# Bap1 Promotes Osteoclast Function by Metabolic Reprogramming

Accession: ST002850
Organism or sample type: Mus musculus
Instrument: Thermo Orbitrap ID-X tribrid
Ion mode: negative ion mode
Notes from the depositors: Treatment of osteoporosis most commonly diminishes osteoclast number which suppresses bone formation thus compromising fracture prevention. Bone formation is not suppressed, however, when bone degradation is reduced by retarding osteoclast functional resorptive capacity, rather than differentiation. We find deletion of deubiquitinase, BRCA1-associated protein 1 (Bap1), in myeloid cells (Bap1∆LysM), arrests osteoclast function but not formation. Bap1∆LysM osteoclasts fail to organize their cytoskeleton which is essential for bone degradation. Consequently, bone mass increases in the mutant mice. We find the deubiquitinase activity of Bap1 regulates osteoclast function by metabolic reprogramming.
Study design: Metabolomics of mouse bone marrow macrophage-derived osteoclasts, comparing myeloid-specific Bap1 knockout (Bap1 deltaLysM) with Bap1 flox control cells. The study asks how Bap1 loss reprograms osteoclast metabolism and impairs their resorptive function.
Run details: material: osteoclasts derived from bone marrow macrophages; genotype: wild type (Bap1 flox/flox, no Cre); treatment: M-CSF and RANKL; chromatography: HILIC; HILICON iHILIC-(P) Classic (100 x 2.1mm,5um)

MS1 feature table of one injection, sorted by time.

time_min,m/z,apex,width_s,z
1.99,253.060,8.4e3,19,-
1.99,397.140,7.3e3,15,-
1.99,235.040,6.0e3,17,-
1.99,396.208,5.1e3,27,-
1.99,525.199,5.0e3,15,-
1.99,592.311,4.9e3,15,-
1.99,459.199,4.9e3,13,-
1.99,395.157,4.6e3,15,-
1.99,132.057,4.4e3,27,-
1.99,488.236,4.3e3,15,-
1.99,310.152,4.3e3,7,-
1.99,213.186,4.3e3,24,-
1.99,217.108,4.0e3,67,-
1.99,318.131,3.9e3,17,-
1.99,127.040,3.8e3,119,-
1.99,156.066,3.6e3,19,-
1.99,468.177,3.5e3,24,-
2.01,91.030,2.9e4,53,-
2.01,154.006,2.4e4,7,-
2.01,143.035,2.3e4,7,-
2.01,173.984,7.3e3,22,-
2.01,77.015,7.2e3,30,-
2.01,123.056,6.4e3,60,-
2.01,131.010,5.0e3,15,-
2.01,436.184,4.3e3,24,-
2.01,387.169,3.9e3,20,-
2.01,115.076,3.9e3,52,-
2.04,201.113,2.3e4,14,-
2.04,96.977,2.1e4,9,-
2.04,361.172,1.4e4,31,-
2.04,333.124,7.6e3,25,-
2.04,455.226,5.7e3,15,-
2.04,559.253,5.5e3,31,-
2.04,120.057,5.4e3,103,-
2.04,81.046,5.1e3,24,-
2.04,151.040,4.5e3,15,-
2.04,273.135,4.3e3,12,-
2.04,218.086,3.6e3,15,-
2.04,680.323,2.7e3,22,-
2.07,372.189,3.8e4,24,-
2.07,412.221,1.4e4,10,-
2.07,432.210,1.3e4,25,-
2.07,147.030,1.1e4,65,-
2.07,381.189,9.0e3,29,-
2.07,215.023,7.7e3,21,-
2.07,99.045,6.9e3,48,-
2.07,137.940,5.0e3,55,-
2.07,143.071,4.3e3,109,-
2.07,99.009,4.1e3,10,-
2.07,229.083,4.1e3,17,-
2.07,241.108,4.0e3,26,-
2.07,484.172,3.9e3,19,-
2.07,316.151,3.8e3,19,-
2.07,336.140,3.8e3,14,-
2.07,141.021,3.5e3,15,-
2.07,103.015,3.2e3,12,-
2.10,95.980,3.6e4,15,-
2.10,111.020,2.9e4,14,-
2.10,424.221,1.5e4,12,-
2.10,324.168,1.2e4,33,-
2.10,258.110,1.2e4,26,-
2.10,155.010,6.6e3,19,-
2.10,161.009,5.3e3,15,-
2.10,167.058,5.0e3,33,-
2.10,325.967,4.5e3,22,-
2.10,403.203,4.2e3,34,-
2.10,144.038,3.9e3,7,-
2.10,421.173,3.7e3,21,-
2.10,581.259,2.8e3,9,-
2.10,544.273,2.8e3,7,-
2.10,153.030,2.6e3,15,-
2.13,343.162,5.4e4,31,1
2.13,331.162,4.5e4,67,-
2.13,124.991,3.1e4,15,-
2.13,136.007,2.0e4,26,-
2.13,444.210,1.6e4,34,1
2.13,411.200,1.0e4,58,-
2.13,287.136,8.7e3,29,-
2.13,485.237,6.8e3,30,-
2.13,144.030,6.0e3,34,-
2.13,400.103,5.7e3,9,-
2.13,146.025,4.8e3,57,-
2.13,150.056,4.6e3,38,-
2.13,290.115,4.3e3,24,-
2.13,462.221,4.2e3,12,-
2.13,282.252,4.0e3,50,-
2.13,227.961,3.8e3,34,-
2.13,174.957,3.8e3,21,-
2.13,79.030,3.3e3,59,-
2.13,434.171,2.7e3,26,-
2.13,570.288,2.4e3,17,-
2.16,367.199,9.8e3,29,-
2.16,350.109,7.7e3,24,-
2.16,129.032,5.4e3,12,-
2.16,149.047,4.3e3,19,-
2.16,187.061,3.8e3,34,-
2.16,96.960,3.6e3,21,-
2.16,201.077,3.5e3,95,-
2.16,248.097,3.4e3,17,-
2.18,74.025,2.5e4,12,-
